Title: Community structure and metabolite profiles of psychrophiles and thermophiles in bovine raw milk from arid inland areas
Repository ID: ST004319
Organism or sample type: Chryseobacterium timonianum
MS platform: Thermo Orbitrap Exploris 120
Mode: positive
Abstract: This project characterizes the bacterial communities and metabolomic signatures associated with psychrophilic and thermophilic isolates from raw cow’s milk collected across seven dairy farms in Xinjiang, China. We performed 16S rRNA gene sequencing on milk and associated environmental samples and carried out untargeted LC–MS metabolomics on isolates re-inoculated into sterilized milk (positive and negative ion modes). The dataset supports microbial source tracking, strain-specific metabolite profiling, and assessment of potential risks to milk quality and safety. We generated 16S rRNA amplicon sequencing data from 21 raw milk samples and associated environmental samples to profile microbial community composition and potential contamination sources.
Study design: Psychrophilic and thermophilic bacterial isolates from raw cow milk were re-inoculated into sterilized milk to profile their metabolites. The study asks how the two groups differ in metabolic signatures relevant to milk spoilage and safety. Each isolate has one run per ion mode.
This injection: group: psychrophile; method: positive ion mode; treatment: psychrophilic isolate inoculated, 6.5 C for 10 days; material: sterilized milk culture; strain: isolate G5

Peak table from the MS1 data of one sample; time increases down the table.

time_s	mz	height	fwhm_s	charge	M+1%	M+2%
348	102.128	6.1e4	11	-	-	-
348	255.232	5.2e4	15	-	-	-
348	499.340	4.3e4	2	-	-	-
348	291.195	4.2e4	5	-	-	-
348	463.329	4.2e4	1	-	-	-
348	512.416	4.1e4	3	-	-	-
348	223.170	3.8e4	3	-	-	-
348	361.201	3.8e4	2	-	-	-
348	563.186	3.3e5	3	1	27	-
348	751.513	2.7e5	2	1	52	-
348	374.364	2.3e5	3	1	30	-
348	387.194	2.1e5	3	1	22	-
348	414.216	1.8e5	3	-	-	-
348	476.324	1.3e5	3	-	-	-
348	322.132	7.2e4	2	-	-	-
348	437.312	6.4e4	2	-	-	-
348	466.230	6.2e4	2	-	-	-
348	394.135	5.1e4	3	-	-	-
348	732.555	4.8e4	7	-	-	-
348	132.035	4.6e4	2	-	-	-
348	192.139	4.4e4	15	-	-	-
348	102.091	3.6e4	2	-	-	-
348	409.176	1.2e5	3	-	-	-
348	162.968	1.2e5	23	-	-	-
348	236.107	9.5e4	2	-	-	-
348	361.236	7.5e4	6	-	-	-
348	237.107	7.4e4	1	-	-	-
348	541.204	5.9e4	2	-	-	-
348	434.313	5.6e4	2	-	-	-
348	408.353	5.3e4	5	-	-	-
348	600.508	5.1e4	8	-	-	-
348	124.040	4.8e4	29	-	-	-
348	285.207	3.6e4	2	-	-	-
349	558.230	1.2e5	3	-	-	-
349	114.017	7.2e4	8	-	-	-
349	166.989	6.4e4	26	-	-	-
349	334.311	5.8e4	19	-	-	-
349	310.311	5.1e4	12	-	-	-
349	694.451	4.6e4	11	-	-	-
349	314.342	4.4e4	2	-	-	-
349	748.622	3.5e4	5	-	-	-
349	302.122	3.1e5	2	1	18	-
349	277.178	1.5e5	3	-	-	-
349	454.369	9.6e4	2	-	-	-
349	847.700	5.1e4	2	-	-	-
349	734.570	4.3e4	2	-	-	-
349	355.933	4.3e4	3	-	-	-
349	282.222	3.8e4	3	-	-	-
349	347.171	1.9e5	2	-	-	-
349	255.196	9.0e4	3	-	-	-
349	586.262	7.6e4	5	-	-	-
349	259.154	6.7e4	3	-	-	-
349	184.486	5.0e4	6	-	-	-
349	401.345	4.5e4	3	-	-	-
349	908.539	4.4e4	1	-	-	-
349	305.210	4.1e4	3	-	-	-
349	835.668	4.0e4	4	-	-	-
349	300.254	4.0e4	4	-	-	-
349	102.055	3.5e4	4	-	-	-
350	369.153	6.1e4	2	-	-	-
350	172.978	4.4e4	7	-	-	-
350	801.621	3.9e4	7	-	-	-
350	774.599	3.9e4	3	-	-	-
350	730.539	3.7e4	7	-	-	-
350	178.123	4.1e4	6	-	-	-
350	353.293	3.6e4	1	-	-	-
350	209.154	1.8e5	3	-	-	-
350	261.181	5.7e4	2	-	-	-
350	100.513	7.8e4	13	-	-	-
350	197.118	3.7e4	4	-	-	-
351	416.296	7.0e4	2	-	-	-
351	137.046	4.5e4	4	-	-	-
351	812.447	4.1e4	1	-	-	-
351	455.168	1.0e5	3	-	-	-
351	398.327	9.4e4	3	2	50	-
351	358.332	6.0e4	3	-	-	-
351	292.103	3.9e4	5	-	-	-
351	570.459	3.9e4	3	-	-	-
351	411.363	3.8e4	4	-	-	-
351	101.012	3.8e4	2	-	-	-
351	235.069	7.9e4	2	-	-	-
351	474.322	7.8e4	34	-	-	-
351	165.076	7.7e4	2	-	-	-
351	298.311	7.3e4	3	-	-	-
351	286.275	4.8e4	9	-	-	-
351	227.201	3.7e4	8	-	-	-
352	135.081	2.2e5	2	-	-	-
352	269.212	2.0e5	3	1	26	-
352	207.018	1.4e5	33	-	-	-
352	672.427	9.7e4	3	-	-	-
352	372.348	6.9e4	3	-	-	-
352	517.138	4.9e4	2	-	-	-
352	510.135	4.1e4	1	-	-	-
352	761.221	3.9e4	5	-	-	-
352	397.201	2.6e5	2	1	31	-
352	867.373	2.3e5	2	1	54	-
352	295.118	2.1e5	3	-	-	-
352	458.254	2.0e5	3	1	31	-
352	300.327	1.8e5	3	1	26	-
352	473.265	1.7e5	3	1	30	-
352	119.083	1.7e5	3	-	-	-
352	515.276	1.6e5	3	1	24	-
352	446.255	1.2e5	3	-	-	-
352	236.568	9.9e4	2	-	-	-
352	330.929	9.5e4	8	3	74	-
352	257.082	9.4e4	2	-	-	-
352	256.583	9.2e4	2	-	-	-
352	299.150	9.1e4	2	-	-	-
352	483.250	7.0e4	3	-	-	-
352	274.093	4.7e4	13	-	-	-
352	104.107	4.5e4	2	-	-	-
352	505.182	4.2e4	2	-	-	-
352	766.523	2.7e5	2	1	47	-
352	306.243	1.4e5	2	-	-	-
352	554.273	8.5e4	5	-	-	-
352	255.583	8.1e4	2	-	-	-
352	488.301	6.4e4	3	-	-	-
352	486.286	6.2e4	1	-	-	-
352	209.013	6.2e4	8	-	-	-
352	120.027	5.5e4	2	-	-	-
352	390.358	5.5e4	2	-	-	-
352	235.170	5.2e4	34	-	-	-
352	553.511	4.9e4	9	-	-	-
352	143.082	4.2e4	5	-	-	-
352	757.558	3.7e4	2	-	-	-
352	718.449	3.4e4	4	-	-	-
352	374.327	1.7e5	2	-	-	-
352	346.236	1.4e5	2	-	-	-
352	251.201	1.1e5	3	-	-	-
352	331.917	9.5e4	29	-	-	-
352	388.379	8.7e4	2	-	-	-
352	476.265	6.9e4	3	-	-	-
352	398.387	5.3e4	6	-	-	-
352	137.046	4.3e4	2	-	-	-
352	649.481	3.9e4	2	-	-	-
352	118.528	3.7e4	4	-	-	-
353	373.257	8.3e4	4	-	-	-
353	439.391	7.1e4	3	-	-	-
353	441.210	6.6e4	5	-	-	-
353	308.295	6.3e4	33	-	-	-
353	365.704	3.8e4	2	-	-	-
353	295.227	1.9e5	5	-	-	-
353	878.700	4.3e4	3	-	-	-
353	435.806	3.9e4	2	-	-	-
353	412.379	9.8e4	2	-	-	-
353	396.346	9.4e4	1	-	-	-
353	418.244	8.8e4	3	-	-	-
353	189.081	4.3e4	4	-	-	-
353	183.175	4.3e4	10	-	-	-
354	423.200	3.2e5	2	1	22	-
354	422.312	2.0e5	2	1	28	-
354	257.231	1.3e5	4	-	-	-
354	281.296	1.3e5	3	-	-	-
354	239.201	8.3e4	5	-	-	-
354	383.304	5.8e4	2	-	-	-
354	352.320	5.7e4	3	-	-	-
354	401.218	5.6e4	2	-	-	-
354	446.276	5.3e4	2	-	-	-
354	701.515	4.5e4	2	-	-	-
354	337.236	4.4e4	3	-	-	-
354	789.674	3.7e4	2	-	-	-
354	418.390	6.1e4	2	-	-	-
354	383.616	5.4e4	5	-	-	-
354	368.301	5.0e4	3	-	-	-
354	345.356	4.6e4	3	-	-	-
354	217.123	4.0e4	1	-	-	-
354	333.320	3.8e4	2	-	-	-
354	301.165	1.5e5	5	-	-	-
354	400.379	5.6e4	2	-	-	-
354	319.195	4.7e4	3	-	-	-
354	419.314	2.9e5	3	2	50	-
354	292.228	1.1e5	2	-	-	-
354	837.621	5.6e4	3	1	70	-
354	482.406	4.3e4	3	-	-	-
354	409.344	4.2e4	3	-	-	-
354	411.363	3.9e4	4	-	-	-
354	201.973	3.7e4	3	-	-	-
354	184.486	3.5e4	2	-	-	-
355	315.121	8.9e4	3	-	-	-
355	295.191	8.1e4	3	-	-	-
355	395.168	7.8e4	4	-	-	-
355	542.427	5.8e4	11	-	-	-
355	772.586	3.7e4	7	-	-	-
355	785.588	3.5e4	3	-	-	-
355	318.192	3.1e5	4	-	-	-
355	331.305	6.1e4	4	-	-	-
355	221.190	4.3e4	5	-	-	-
355	113.060	2.1e5	5	-	-	-
355	346.223	1.7e5	5	-	-	-
355	252.124	1.7e5	3	-	-	-
355	112.520	6.2e4	1	-	-	-
355	431.325	5.1e4	5	-	-	-
355	477.367	4.5e4	2	-	-	-
356	370.332	5.5e4	2	-	-	-
356	592.676	4.2e4	4	-	-	-
356	498.401	4.2e4	3	-	-	-
356	317.137	3.4e4	2	-	-	-
356	140.068	1.7e5	20	-	-	-
356	253.144	9.6e4	2	-	-	-
356	290.285	5.1e4	2	-	-	-
356	123.081	4.4e4	3	-	-	-
356	417.241	3.7e4	2	-	-	-
356	311.222	3.6e4	4	-	-	-
356	167.107	3.5e4	3	-	-	-
356	290.210	3.7e5	3	-	-	-
356	311.184	8.8e4	3	-	-	-
356	309.205	6.0e4	4	-	-	-
356	333.205	5.0e4	3	-	-	-
356	496.304	3.5e4	2	-	-	-
356	268.228	2.7e5	3	1	18	-
356	251.165	1.2e5	3	-	-	-
356	343.210	4.1e4	3	-	-	-
356	325.238	3.8e4	2	-	-	-
356	714.233	3.6e4	2	-	-	-
356	153.128	3.5e4	3	-	-	-
357	572.246	8.7e4	3	-	-	-
357	377.819	4.2e4	2	-	-	-
357	600.277	7.9e4	3	-	-	-
357	342.207	7.2e4	2	-	-	-
357	365.231	6.8e4	3	-	-	-
357	291.213	6.7e4	2	-	-	-
357	508.583	3.8e4	8	-	-	-
357	151.097	3.8e4	3	-	-	-
357	954.545	3.4e4	2	-	-	-
357	195.138	3.4e4	5	-	-	-
357	577.201	1.8e5	3	1	25	-
357	286.275	7.1e4	5	-	-	-
357	329.231	6.8e4	4	-	-	-
357	155.975	5.1e4	37	-	-	-
357	129.066	4.3e4	17	-	-	-
357	378.213	4.1e4	1	-	-	-
357	771.517	3.5e4	3	-	-	-
358	328.322	2.5e5	3	1	24	-
358	288.254	1.9e5	2	-	-	-
358	307.248	5.7e4	3	-	-	-
358	226.952	5.0e4	6	-	-	-
358	878.701	4.1e4	4	-	-	-
358	358.332	3.5e5	2	1	23	-
358	411.215	1.8e5	3	1	30	-
358	688.234	1.2e5	3	-	-	-
358	112.520	7.1e4	4	-	-	-
358	683.278	6.0e4	3	-	-	-
358	711.310	5.9e4	2	-	-	-
358	340.322	4.6e4	2	-	-	-
358	774.601	4.3e4	10	-	-	-
358	315.196	3.7e4	5	-	-	-
358	389.233	3.7e5	3	1	23	-
358	356.353	2.4e5	3	-	-	-
358	295.118	4.7e4	2	-	-	-
358	328.358	4.3e4	2	-	-	-
358	172.170	4.2e4	3	-	-	-
358	540.448	4.1e4	3	-	-	-
358	180.066	4.0e4	3	-	-	-
358	137.046	3.4e4	3	-	-	-
358	461.273	2.5e5	3	-	-	-
358	209.190	2.1e5	5	1	21	-
358	297.243	1.6e5	4	-	-	-
358	281.139	9.8e4	3	-	-	-
358	250.217	5.2e4	3	-	-	-
358	454.172	4.2e4	1	-	-	-
358	846.443	3.6e4	1	-	-	-
358	200.201	3.5e4	4	-	-	-
359	191.143	1.5e5	3	-	-	-
359	191.180	1.2e5	4	-	-	-
359	135.081	7.3e4	3	-	-	-
359	352.322	7.0e4	6	-	-	-
359	397.202	6.4e4	3	-	-	-
359	421.257	5.4e4	3	-	-	-
359	427.358	4.8e4	5	-	-	-
359	740.522	4.7e4	7	-	-	-
359	400.379	4.5e4	2	-	-	-
359	406.073	4.5e4	3	-	-	-
359	342.374	4.3e4	5	-	-	-
359	223.170	4.0e4	6	-	-	-
359	119.086	1.0e5	3	-	-	-
359	284.332	6.3e4	6	-	-	-
359	105.034	4.9e4	2	-	-	-
359	186.186	1.4e5	3	-	-	-
359	410.325	9.0e4	3	1	35	-
359	263.237	4.5e4	3	-	-	-
360	235.133	2.1e5	4	-	-	-
360	388.343	1.6e5	3	-	-	-
360	234.162	1.2e5	2	-	-	-
360	281.248	4.0e4	8	-	-	-
360	114.017	3.8e4	4	-	-	-
360	248.171	3.6e4	6	-	-	-
360	308.153	2.4e5	3	1	19	35
360	257.115	1.5e5	4	-	-	-
360	307.189	8.8e4	3	-	-	-
360	267.196	8.4e4	2	-	-	-
360	289.294	4.3e4	4	-	-	-
360	290.285	7.4e4	3	-	-	-
360	269.165	7.2e4	3	-	-	-
360	112.520	6.9e4	3	-	-	-
360	180.139	6.1e4	2	-	-	-
360	102.034	4.6e4	6	-	-	-
360	236.159	4.5e4	2	-	-	-
360	305.210	3.8e4	2	-	-	-
360	500.380	3.8e4	2	-	-	-
361	312.327	2.1e5	23	-	-	-
361	448.335	1.4e5	3	-	-	-
361	285.205	8.9e4	3	-	-	-
361	795.647	7.1e4	5	-	-	-
361	101.509	5.6e4	8	-	-	-
361	243.196	5.2e4	2	-	-	-
361	282.316	4.7e4	2	-	-	-
361	278.248	3.9e4	4	-	-	-
361	236.137	3.9e4	2	-	-	-
361	129.102	3.5e4	4	-	-	-
361	426.322	2.5e5	3	2	56	-
361	455.353	1.3e5	2	-	-	-
361	437.342	7.1e4	3	-	-	-
361	456.355	7.1e4	3	-	-	-
361	255.196	5.0e4	2	-	-	-
361	263.222	4.5e4	2	-	-	-
361	372.311	4.4e4	2	-	-	-
361	210.186	3.8e4	3	-	-	-
361	398.327	1.8e5	5	2	61	-
361	219.175	1.7e5	2	-	-	-
361	197.154	6.4e4	4	-	-	-
361	143.034	4.5e4	10	-	-	-
361	334.236	4.4e4	2	-	-	-
361	614.183	4.0e4	3	-	-	-
361	954.545	3.8e4	2	-	-	-
361	402.359	3.6e5	2	1	32	-
361	330.250	5.4e4	1	-	-	-
361	109.101	4.1e4	12	-	-	-
362	344.280	1.3e5	3	-	-	-
362	355.071	9.5e4	3	-	-	-
362	448.837	7.3e4	4	-	-	-
362	313.238	5.9e4	2	-	-	-
362	307.225	5.4e4	6	-	-	-
362	328.358	4.7e4	3	-	-	-
362	850.545	4.4e4	7	-	-	-
362	540.412	4.2e4	7	-	-	-
362	330.501	3.7e4	2	-	-	-
362	300.290	8.7e4	5	-	-	-
362	301.217	7.1e4	3	-	-	-
362	360.252	6.4e4	2	-	-	-
362	313.330	6.4e4	9	-	-	-
362	314.343	5.3e4	12	-	-	-
362	137.108	4.9e4	9	-	-	-
362	225.132	4.4e4	3	-	-	-
362	329.231	3.9e4	2	-	-	-
362	258.280	1.1e5	10	-	-	-
362	319.227	1.0e5	4	-	-	-
362	377.819	1.0e5	3	-	-	-
362	320.259	8.8e4	3	-	-	-
362	268.300	6.7e4	4	-	-	-
362	358.369	5.0e4	5	-	-	-
362	292.226	4.5e4	7	-	-	-
362	375.346	4.5e4	15	-	-	-
362	253.217	3.9e4	2	-	-	-
362	539.165	3.6e4	6	-	-	-
363	359.220	1.1e5	3	-	-	-
363	518.377	1.0e5	29	-	-	-
363	176.972	5.7e4	3	-	-	-
363	520.140	4.6e4	5	-	-	-
363	408.332	3.8e4	4	-	-	-
363	344.353	2.4e5	3	1	23	-
363	749.522	1.4e5	2	1	70	-
363	255.232	4.6e4	3	-	-	-
363	595.158	3.5e4	2	-	-	-
363	129.128	1.6e5	3	-	-	-
363	408.856	4.4e4	4	-	-	-
363	650.160	4.0e4	1	-	-	-
363	285.299	5.8e4	12	-	-	-
363	265.180	5.7e4	5	-	-	-
363	244.228	5.6e4	3	-	-	-
363	221.994	4.7e4	33	-	-	-
363	780.551	4.7e4	3	-	-	-
363	201.973	3.6e4	4	-	-	-
364	714.234	4.6e4	7	-	-	-
364	226.952	4.6e4	5	-	-	-
364	192.139	4.4e4	12	-	-	-
364	151.097	3.9e4	2	-	-	-
364	286.275	3.8e4	3	-	-	-
364	337.236	6.5e4	9	-	-	-
364	583.469	5.5e4	6	-	-	-
364	298.347	5.3e4	2	-	-	-
364	223.064	4.1e4	3	-	-	-
364	324.252	1.0e5	6	-	-	-
364	305.210	5.5e4	3	-	-	-
364	203.143	4.6e4	2	-	-	-
364	129.066	4.1e4	5	-	-	-
365	265.217	4.8e4	3	-	-	-
365	526.294	4.4e4	3	-	-	-
365	353.212	4.0e4	2	-	-	-
365	443.335	3.5e4	4	-	-	-
365	111.522	1.9e5	12	-	-	-
365	502.294	1.1e5	6	1	45	-
365	262.156	5.3e4	2	-	-	-
365	198.186	3.9e4	1	-	-	-
365	315.121	1.2e5	2	-	-	-
365	761.221	5.5e4	11	-	-	-
365	584.474	5.3e4	10	-	-	-
365	356.280	5.0e4	3	-	-	-
365	208.108	3.8e4	3	-	-	-
365	285.076	3.6e4	2	-	-	-
365	689.200	3.5e4	1	-	-	-
